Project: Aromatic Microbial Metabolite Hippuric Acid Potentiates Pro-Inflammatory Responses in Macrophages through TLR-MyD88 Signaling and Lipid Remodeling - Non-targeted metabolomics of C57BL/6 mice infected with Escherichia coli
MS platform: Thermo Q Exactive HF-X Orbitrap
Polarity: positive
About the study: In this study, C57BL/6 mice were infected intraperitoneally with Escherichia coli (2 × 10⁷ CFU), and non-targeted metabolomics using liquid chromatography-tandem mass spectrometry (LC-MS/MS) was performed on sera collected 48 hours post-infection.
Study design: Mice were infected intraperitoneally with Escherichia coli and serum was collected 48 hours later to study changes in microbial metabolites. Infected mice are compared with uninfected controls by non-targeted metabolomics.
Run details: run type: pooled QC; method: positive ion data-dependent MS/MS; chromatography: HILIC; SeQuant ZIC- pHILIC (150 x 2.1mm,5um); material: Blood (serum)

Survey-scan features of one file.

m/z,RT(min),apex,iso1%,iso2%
168.1235,1.10,3.9e6,-,-
190.1079,1.10,1.7e6,-,-
113.1077,1.14,7.2e6,-,-
135.1019,1.16,5.9e6,-,-
604.5310,1.19,3.7e5,47,-
576.4997,1.20,6.1e5,42,-
624.5577,1.20,4.5e5,46,-
578.5156,1.20,4.2e5,37,-
622.5419,1.20,3.5e5,43,-
520.3563,1.22,1.4e6,35,-
548.4685,1.22,5.0e5,-,-
520.4372,1.22,4.6e5,34,-
561.4890,1.23,3.8e5,38,-
328.2001,1.23,3.6e5,86,-
491.7971,1.23,3.2e5,82,-
384.5825,1.25,5.1e5,69,-
492.4058,1.25,4.5e5,35,-
518.4217,1.25,3.0e5,-,-
350.2075,1.26,1.4e6,35,-
434.7809,1.26,1.3e6,51,-
290.1898,1.26,1.2e6,34,-
515.2909,1.26,1.1e6,27,-
263.0086,1.26,4.9e5,-,-
466.3900,1.26,4.8e5,-,-
82.9895,1.26,4.2e5,-,-
494.4215,1.26,4.0e5,-,-
468.4058,1.26,3.9e5,-,-
560.3489,1.26,3.6e5,-,-
377.0496,1.26,3.6e5,-,-
559.4733,1.26,3.4e5,-,-
445.3318,1.26,3.3e5,-,-
364.3428,1.26,3.2e5,-,-
380.3297,1.26,3.2e5,-,-
299.1397,1.28,3.6e6,15,-
627.5362,1.28,1.6e6,47,-
584.2643,1.28,9.8e5,-,-
303.0307,1.28,9.7e5,-,-
582.3398,1.28,6.4e5,34,-
599.5049,1.28,4.8e5,-,-
332.1852,1.28,4.7e5,-,-
